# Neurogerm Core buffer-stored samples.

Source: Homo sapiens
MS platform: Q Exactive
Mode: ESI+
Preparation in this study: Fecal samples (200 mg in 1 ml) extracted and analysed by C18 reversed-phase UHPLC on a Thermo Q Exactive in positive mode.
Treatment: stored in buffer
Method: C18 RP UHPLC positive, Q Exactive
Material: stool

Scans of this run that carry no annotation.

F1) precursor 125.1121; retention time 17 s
- 60.056 <41>
- 66.064 <1000>
- 84.074 <87>
- 109.076 <565>

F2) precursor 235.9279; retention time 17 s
- 60.056 <1000>
- 82.038 <369>
- 96.922 <85>
- 98.919 <75>
- 118.014 <270>

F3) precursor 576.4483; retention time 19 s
- 60.056 <903>
- 119.104 <123>
- 122.071 <139>
- 130.109 <1000>

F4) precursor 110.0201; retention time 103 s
- 56.965 <93>
- 77.999 <44>
- 79.018 <155>
- 87.004 <1000>
- 88.023 <127>
- 96.009 <142>

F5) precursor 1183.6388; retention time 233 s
- 343.165 <1000>
- 344.170 <229>
- 591.318 <289>
- 592.320 <80>

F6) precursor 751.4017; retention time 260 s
- 144.102 <273>
- 166.086 <73>
- 168.081 <1000>
- 169.085 <59>
- 381.202 <225>

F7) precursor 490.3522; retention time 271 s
- 70.065 <148>
- 121.065 <95>
- 161.133 <182>
- 255.210 <170>
- 273.221 <368>
- 383.295 <235>
- 412.321 <209>
- 430.332 <1000>
- 431.336 <129>
- 490.356 <621>

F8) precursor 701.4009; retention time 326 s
- 142.939 <232>
- 311.126 <1000>
- 312.129 <67>
- 413.266 <125>

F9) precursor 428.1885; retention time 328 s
- 56.965 <41>
- 136.921 <41>
- 154.932 <135>
- 172.943 <528>
- 190.953 <443>
- 323.119 <257>
- 341.130 <1000>
- 342.134 <61>
- 359.141 <96>
- 364.146 <54>

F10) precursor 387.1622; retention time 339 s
- 56.965 <68>
- 136.921 <49>
- 154.932 <156>
- 172.943 <746>
- 190.953 <661>
- 323.120 <253>
- 341.131 <1000>
- 342.134 <93>
- 359.141 <120>

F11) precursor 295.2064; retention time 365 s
- 112.037 <354>
- 113.040 <22>
- 295.207 <1000>

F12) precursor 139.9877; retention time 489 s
- 56.965 <67>
- 57.935 <82>
- 72.937 <68>
- 74.097 <709>
- 98.962 <61>
- 98.984 <168>
- 113.964 <107>
- 116.972 <1000>
- 131.974 <73>
- 139.988 <126>

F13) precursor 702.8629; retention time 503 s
- 90.977 <489>
- 158.964 <609>
- 226.951 <1000>
- 294.938 <46>
- 362.926 <129>
- 540.460 <44>

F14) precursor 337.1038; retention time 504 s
- 59.049 <41>
- 60.056 <40>
- 80.948 <118>
- 82.945 <57>
- 90.977 <270>
- 108.079 <47>
- 157.171 <47>
- 184.889 <311>
- 337.104 <1000>

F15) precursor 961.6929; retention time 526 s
- 57.070 <161>
- 73.029 <45>
- 89.060 <45>
- 121.064 <47>
- 233.190 <89>
- 254.211 <1000>
- 255.215 <57>
- 277.215 <78>
- 298.237 <515>
- 342.264 <56>

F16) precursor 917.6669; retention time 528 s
- 57.070 <126>
- 73.029 <48>
- 87.044 <46>
- 89.060 <49>
- 121.065 <48>
- 233.190 <76>
- 254.211 <1000>
- 255.215 <57>
- 277.215 <63>
- 298.237 <460>

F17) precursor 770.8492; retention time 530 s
- 90.977 <535>
- 158.964 <558>
- 226.952 <1000>
- 294.937 <45>
- 362.926 <178>
- 430.913 <59>

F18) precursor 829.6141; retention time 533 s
- 57.070 <106>
- 90.977 <55>
- 158.964 <45>
- 216.923 <51>
- 226.951 <75>
- 254.211 <1000>
- 255.214 <63>
- 277.216 <52>
- 298.237 <342>
- 342.263 <48>

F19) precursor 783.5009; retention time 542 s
- 90.977 <315>
- 142.939 <87>
- 158.964 <302>
- 164.921 <1000>
- 226.951 <452>
- 232.908 <643>
- 300.896 <67>
- 348.065 <49>
- 362.925 <50>
- 783.500 <273>

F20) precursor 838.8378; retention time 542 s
- 87.044 <61>
- 90.977 <347>
- 158.964 <425>
- 226.952 <1000>
- 362.927 <164>
- 430.913 <96>

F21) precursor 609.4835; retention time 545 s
- 57.070 <57>
- 64.978 <113>
- 164.920 <117>
- 200.952 <168>
- 254.211 <1000>
- 255.215 <56>
- 298.164 <104>
- 298.237 <69>
- 410.290 <140>
- 480.332 <68>

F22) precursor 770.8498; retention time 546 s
- 90.977 <440>
- 158.964 <552>
- 226.951 <1000>
- 362.925 <182>
- 430.912 <56>

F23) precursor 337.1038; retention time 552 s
- 57.070 <66>
- 60.056 <107>
- 64.978 <74>
- 90.976 <445>
- 158.964 <98>
- 171.819 <70>
- 184.889 <293>
- 226.951 <118>
- 229.209 <69>
- 337.105 <1000>

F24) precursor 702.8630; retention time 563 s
- 90.977 <428>
- 158.964 <562>
- 226.952 <1000>
- 362.927 <136>

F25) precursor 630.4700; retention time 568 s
- 81.070 <125>
- 234.267 <121>
- 241.736 <126>
- 274.770 <117>
- 294.202 <1000>
- 332.319 <159>
- 463.262 <239>
- 493.913 <144>
- 630.468 <580>

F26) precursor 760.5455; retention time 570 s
- 60.056 <237>
- 90.977 <161>
- 158.964 <63>
- 216.924 <92>
- 226.951 <261>
- 416.317 <62>
- 417.319 <50>
- 460.281 <1000>
- 461.281 <167>
- 760.552 <304>
